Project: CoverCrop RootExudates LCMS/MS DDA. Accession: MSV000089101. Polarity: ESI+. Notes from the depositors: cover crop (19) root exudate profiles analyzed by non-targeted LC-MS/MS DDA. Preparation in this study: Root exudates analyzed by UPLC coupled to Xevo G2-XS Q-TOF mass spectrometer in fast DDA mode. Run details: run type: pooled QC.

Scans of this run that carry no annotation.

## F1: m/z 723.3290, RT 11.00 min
strong (>30%): 723.337
weak (<5%): 131.067 133.085 136.051 166.055 270.159 272.221 278.092 327.225 336.186 351.118 367.185 385.179 411.291 463.260 535.364 537.238 553.572 567.288 567.666 577.206 579.293 582.412 587.162 596.283 601.001 642.014 651.962 653.308 653.920 654.276 663.321 663.926 676.437 682.319 696.299

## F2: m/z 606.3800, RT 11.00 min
strong (>30%): 85.075 117.084 159.077 211.091 237.911 262.120 293.176 312.138 313.269 339.206 361.160 363.094 385.187 403.166 444.985 448.311 459.888 460.232 463.277 476.136 484.184 484.273 485.311 485.398 507.423 545.159 545.412 547.339 553.372 557.919 566.981 578.368 579.017 588.367 589.388

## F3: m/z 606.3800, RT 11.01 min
strong (>30%): 134.092 167.120 233.178 273.136 320.178 346.197 466.066 466.386 468.842 475.659 493.341 499.236 535.852 588.355 588.734 589.253 595.653
medium (5-30%): 113.119 117.955 175.135 193.163 200.101 309.128 337.110 340.120 346.972 385.179 398.307 400.394 430.062 431.380 548.425 565.286 567.296 589.456 598.792

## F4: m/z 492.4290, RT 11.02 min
strong (>30%): 95.054 109.082 115.084 142.048 157.090 164.903 215.030 233.189 253.123 266.215 287.250 291.194 298.134 308.211 319.263 326.246 327.123 336.208 338.239 345.264 349.162 365.182 366.135 385.176 385.195 410.229 410.372 411.341 411.373 424.227 434.241 445.277 446.299 450.394 451.234 474.326

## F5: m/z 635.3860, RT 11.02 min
strong (>30%): 122.069 196.133 202.021 217.032 223.141 226.085 237.230 239.136 258.819 301.075 319.222 325.253 336.018 337.199 385.181 397.243 414.785 425.231 447.315 454.451 479.252 482.276 483.197 503.368 518.340 537.443 545.394 548.412 570.910 595.864 600.397 617.246

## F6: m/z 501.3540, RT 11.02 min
strong (>30%): 379.164
medium (5-30%): 171.082 385.179 401.158
weak (<5%): 58.065 91.058 97.100 112.903 133.088 189.018 189.173 213.196 233.132 282.863 295.177 313.183 315.308 319.232 329.168 334.201 335.133 356.082 359.169 371.243 385.295 397.178 397.195 400.361 401.301 402.320 426.328 441.375 444.121 456.305 460.158 460.302

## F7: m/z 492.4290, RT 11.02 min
strong (>30%): 80.052 83.086 95.081 116.050 117.095 135.117 148.931 176.105 195.094 201.049 215.178 216.837 232.067 247.101 251.120 262.150 268.275 269.122 272.945 316.280 335.216 343.227 352.998 364.176 364.231 385.181 385.199 406.110 410.120 411.137 415.265 449.058 452.247 453.291 456.326 484.296

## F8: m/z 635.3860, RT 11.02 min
strong (>30%): 321.025 335.255 449.379 495.419 508.876 550.402 575.450 576.566 635.386
medium (5-30%): 131.067 133.086 159.139 162.050 165.076 269.212 295.129 301.298 305.250 319.091 333.265 340.236 358.338 360.879 408.074 421.295 444.355 467.383 507.134 508.322 536.432 546.232 548.833 595.402 607.288 630.963 633.397

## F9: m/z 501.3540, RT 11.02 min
strong (>30%): 379.161
medium (5-30%): 378.170 385.179 402.161 461.132
weak (<5%): 123.075 145.099 161.143 165.037 174.137 177.007 182.119 182.939 199.179 243.102 246.149 255.126 264.190 265.105 277.171 289.143 304.214 335.799 363.296 373.298 380.160 391.261 405.248 409.201 410.351 410.786 419.334 419.347 420.197 443.328 459.365

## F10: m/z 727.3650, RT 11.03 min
strong (>30%): 727.367
medium (5-30%): 145.105 181.094 275.122 311.288 365.191 383.678 385.205 423.205 448.248 545.376 555.350 611.460 632.634 666.896 678.105 682.241 702.154 721.824
weak (<5%): 96.923 385.176 440.742 447.905 492.266 507.309 530.123 557.333 600.123 609.273 629.313 637.338 683.293 692.243 718.502

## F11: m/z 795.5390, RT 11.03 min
strong (>30%): 795.548
weak (<5%): 307.220 385.175 392.227 396.079 433.299 455.259 484.741 527.322 533.320 544.424 547.161 552.485 552.512 581.189 584.860 622.332 657.448 657.918 671.089 709.521 714.234 715.014 719.478 726.474 734.524 736.619 758.113 760.427 761.385 777.532

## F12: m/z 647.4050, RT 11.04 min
strong (>30%): 647.412
medium (5-30%): 257.193 267.221 437.097 564.374 615.398
weak (<5%): 92.054 117.098 163.098 177.113 177.122 195.114 203.252 208.135 222.153 223.133 229.138 269.143 291.157 295.169 303.190 350.274 359.206 367.228 374.949 385.356 392.314 495.753 504.798 507.399 507.420 521.351 525.127 562.224 613.478 629.398

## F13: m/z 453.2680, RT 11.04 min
strong (>30%): 95.086 110.036 120.077 125.062 127.046 157.083 161.140 164.118 191.103 192.096 203.061 216.241 228.152 231.001 236.106 243.102 247.111 271.170 285.075 285.088 314.162 318.072 335.251 353.356 354.141 371.159 371.208 371.295 385.171 386.174 411.184 412.239 413.208 413.225 413.246 426.344

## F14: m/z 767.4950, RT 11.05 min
strong (>30%): 767.495
medium (5-30%): 111.120 269.113 412.162 603.106 634.188 731.556
weak (<5%): 117.092 137.066 187.073 348.209 386.171 392.241 431.091 490.289 495.408 496.349 503.088 516.345 553.115 620.424 627.343 640.794 667.309 685.415 685.873 701.415 711.398 712.388 719.363 733.500 750.435 752.473 765.388

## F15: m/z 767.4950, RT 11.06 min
strong (>30%): 767.495
medium (5-30%): 59.051 557.314 560.759 573.315 609.436 669.496 705.445 707.377
weak (<5%): 232.132 353.136 353.188 395.210 417.142 464.548 489.186 501.201 527.646 554.027 565.049 627.108 628.424 630.379 640.883 645.120 662.426 686.973 691.409 708.363 708.405 728.365 741.479 752.452

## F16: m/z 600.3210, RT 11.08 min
strong (>30%): 459.314 459.329 460.334
medium (5-30%): 89.055 95.090 123.123 133.080 415.266 422.238 430.297 431.187 460.254 467.796 478.174 478.197 497.113 545.289 583.494
weak (<5%): 113.061 147.053 169.188 174.145 190.094 202.992 218.118 221.088 280.010 301.075 309.018 385.168 435.180 459.793 461.337 551.851 558.351 584.281

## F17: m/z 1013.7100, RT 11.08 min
strong (>30%): 1013.697
weak (<5%): 449.811 468.262 479.267 542.736 588.950 626.330 652.094 662.997 678.328 819.089 870.371 886.812 921.890 942.221 943.833 945.621 972.998 996.007 996.031 1004.931 1006.477

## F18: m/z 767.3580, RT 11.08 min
strong (>30%): 767.365
medium (5-30%): 180.114 626.491 702.501
weak (<5%): 145.080 171.092 203.116 329.136 342.959 385.184 398.152 410.288 443.145 446.371 447.333 488.206 527.297 545.369 630.273 645.170 657.483 677.399 681.385 683.410 704.237 725.966 727.224 730.753

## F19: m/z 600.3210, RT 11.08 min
strong (>30%): 459.328 460.324
medium (5-30%): 89.067 177.120 280.020 336.376 431.182 446.096 461.327 478.176
weak (<5%): 95.091 123.126 133.096 148.062 153.023 240.244 255.072 285.145 289.143 302.219 319.009 339.258 378.337 385.178 385.201 411.182 416.263 418.292 443.148 452.722 487.355 518.257 530.375 554.329 584.335 592.315

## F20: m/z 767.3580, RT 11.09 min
strong (>30%): 767.363
medium (5-30%): 393.699 639.101
weak (<5%): 80.051 117.069 131.090 278.157 289.160 314.170 384.798 405.212 425.230 460.744 486.131 504.043 524.451 548.389 588.290 588.330 588.726 599.399 609.606 620.952 628.410 682.998 683.601 688.406 697.437 702.339 722.177 723.010 727.186 728.114 732.230 736.153 750.538

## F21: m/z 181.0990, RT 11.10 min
strong (>30%): 98.963
medium (5-30%): 57.934 57.941
weak (<5%): 82.028 99.966 114.068 121.113 122.022 136.062 139.990 140.047 166.076 167.089

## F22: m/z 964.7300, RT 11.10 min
strong (>30%): 964.718
medium (5-30%): 117.088 117.095 141.055 157.128 175.133 176.132 233.181 234.187 292.209 528.425 542.414 643.279 805.351 859.592 947.681 948.663
weak (<5%): 59.051 101.101 135.872 159.866 287.085 349.247 349.272 407.284 465.356 533.417 639.454 655.282 694.246 711.248 841.926 914.731 918.808 951.756 957.788

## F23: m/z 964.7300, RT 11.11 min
strong (>30%): 964.724
medium (5-30%): 115.075 117.090 117.101 175.134 233.177 234.180 291.220
weak (<5%): 101.055 118.097 175.145 176.142 178.062 266.112 291.198 291.341 425.311 466.347 523.383 523.396 594.200 619.000 649.262 657.337 739.353 763.372 823.468 836.767 877.121 888.280 894.319 908.474 926.201 947.687 947.712 948.668

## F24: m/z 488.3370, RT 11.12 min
strong (>30%): 488.339
medium (5-30%): 163.151 215.180 219.121 242.848 293.168 294.939 306.161 325.195 365.136 370.830 384.132 405.213 407.302 407.340 424.219 432.210 446.996 447.275 448.253 448.330 449.168 470.464 472.350

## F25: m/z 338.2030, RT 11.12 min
strong (>30%): 105.074 110.105 112.994 121.101 138.025 141.107 143.092 152.040 173.014 177.090 182.094 197.132 203.166 205.135 207.111 211.065 220.114 223.117 225.081 241.192 251.086 255.088 255.122 255.140 263.072 264.191 265.098 265.114 265.195 278.187 283.163 297.293 303.169 310.231 310.319 322.336

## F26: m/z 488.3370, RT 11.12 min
strong (>30%): 488.343
medium (5-30%): 104.076 150.106 213.004 214.122 219.177 271.188 305.135 343.225 357.204 366.177 406.189 407.239 431.396 449.281 471.431
weak (<5%): 95.085 101.060 105.072 124.083 155.037 180.137 203.029 221.146 228.105 251.160 263.129 313.095 333.213 365.183 392.086 446.192 448.226 471.335 480.264

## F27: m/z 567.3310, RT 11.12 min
strong (>30%): 567.332
medium (5-30%): 77.040 95.079 117.090 121.102 139.110 157.084 199.138 239.099 244.086 250.118 285.178 292.066 317.216 349.318 353.101 381.113 385.180 393.744 395.274 400.227 412.126 426.860 428.270 440.757 444.815 460.310 486.282 489.360 491.933 521.296 524.316 538.071 538.996 550.455 550.488

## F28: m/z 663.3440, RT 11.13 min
strong (>30%): 195.004 205.112 262.048 332.127 332.144 458.261 463.406 491.324 491.342 492.333 523.452 523.477 530.283 663.338
medium (5-30%): 89.066 107.080 142.027 210.117 213.142 214.100 217.100 237.115 297.167 349.113 357.000 359.201 363.220 402.996 431.202 469.051 469.347 473.217 498.059 523.424 586.553 620.397

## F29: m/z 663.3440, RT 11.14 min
strong (>30%): 332.112 372.250 491.339 523.468
medium (5-30%): 145.997 160.090 164.019 180.124 184.069 213.116 277.069 279.029 280.155 316.847 335.062 353.191 431.222 439.424 458.266 458.908 461.196 463.206 488.284 517.691 523.487 536.356 538.237 546.368 587.370 593.258 617.259 618.038 619.472 624.357 631.766 637.373

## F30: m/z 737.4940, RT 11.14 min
strong (>30%): 737.489
medium (5-30%): 135.124 378.189 437.683 469.281 507.330 616.378 629.367 640.506 641.173 664.405 697.287 701.375
weak (<5%): 333.214 369.218 385.180 414.116 417.279 419.137 502.771 505.265 531.277 586.551 613.400 661.296 666.959 685.721 697.481 700.487 702.559 716.258 717.723

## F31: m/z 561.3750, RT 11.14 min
strong (>30%): 133.087 168.118 185.120 208.124 211.986 217.074 221.212 229.055 234.998 245.142 265.105 276.950 279.185 360.338 386.148 394.130 397.125 412.062 416.377 426.395 429.283 430.279 448.334 472.347 473.308 478.181 486.153 493.152 501.269 501.402 505.238 511.817 515.377 520.306 520.325 543.395

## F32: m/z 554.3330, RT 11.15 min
strong (>30%): 133.086 323.118 385.188 450.312 455.299 494.359 508.432 518.339 518.844
medium (5-30%): 87.050 171.102 216.889 229.057 229.101 236.839 301.265 335.185 338.110 358.257 386.175 401.121 445.287 486.292 495.419 500.223 509.343 511.430 512.288 513.341 537.343

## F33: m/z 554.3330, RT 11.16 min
strong (>30%): 89.061 109.088 187.066 277.215 342.299 358.821 370.316 385.184 385.281 421.856 473.292 489.845 492.413 508.302 513.358 514.285 518.333 518.358
medium (5-30%): 177.113 239.245 271.257 335.231 340.281 371.223 373.692 386.185 387.102 393.296 399.231 425.794 438.768 455.349 457.304 467.327 537.405 537.435

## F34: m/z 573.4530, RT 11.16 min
strong (>30%): 292.201 305.248 340.917 469.802
medium (5-30%): 81.071 117.055 123.051 225.188 245.036 249.189 249.202 275.084 281.109 285.822 289.235 295.082 376.318 377.128 382.059 385.165 385.181 431.193 445.203 450.231 474.179 482.395 493.261 504.259 505.113 515.268 530.458 533.041 537.329 538.407 556.358 565.244

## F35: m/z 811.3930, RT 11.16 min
strong (>30%): 811.401
medium (5-30%): 242.188 274.123 608.048 629.378 665.496 751.151
weak (<5%): 211.128 313.158 386.163 427.245 432.882 433.076 450.352 473.281 483.279 487.523 509.396 539.094 583.401 626.920 656.226 670.402 684.370 694.926 727.885 728.378 752.447 753.315 757.339 770.919

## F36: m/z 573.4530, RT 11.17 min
strong (>30%): 292.203
medium (5-30%): 117.055 156.046 158.092 171.103 201.207 215.182 235.125 237.131 248.031 249.194 250.075 250.190 282.214 293.213 318.194 319.120 340.930 355.424 385.234 385.277 415.288 423.198 431.176 491.156 503.298 513.432 516.276 521.790 525.835 529.370 533.329 538.462 539.844 544.313

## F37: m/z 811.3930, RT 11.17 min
strong (>30%): 811.390
medium (5-30%): 403.024 411.244 628.279 670.463 702.326
weak (<5%): 96.962 189.015 283.276 358.208 385.169 394.294 409.192 413.198 418.268 448.300 449.323 475.922 493.069 498.283 543.645 601.967 639.873 670.442 681.985 694.329 726.105 730.983 732.620 787.911 791.760 803.661

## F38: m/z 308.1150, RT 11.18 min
strong (>30%): 111.090 112.076 148.061 155.088 189.021 191.181 203.082 203.091 203.108 204.102 222.128 225.937 238.130 263.179 276.101 290.189
medium (5-30%): 81.063 104.050 148.033 151.076 157.143 164.934 165.080 175.035 176.086 181.054 190.239 198.137 202.079 204.092 207.133 210.138 215.049 228.089 263.100 268.277

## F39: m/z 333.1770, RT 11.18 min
strong (>30%): 81.076 118.063 127.073 135.116 147.026 159.117 161.038 162.138 163.055 167.044 167.083 175.048 178.130 189.048 195.125 201.163 204.104 218.097 241.195 242.193 259.159 260.145 287.119 288.268 291.282

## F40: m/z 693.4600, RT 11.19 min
strong (>30%): 142.928 184.075 189.009 209.081 239.245 287.160 293.139 327.286 357.114 357.184 361.072 395.221 402.152 409.102 444.150 456.110 479.319 491.419 511.823 539.684 541.303 565.353 571.342 579.211 623.317 633.165 645.406 646.930 648.865 649.554 649.899 657.411 657.432 675.450 675.482 676.464
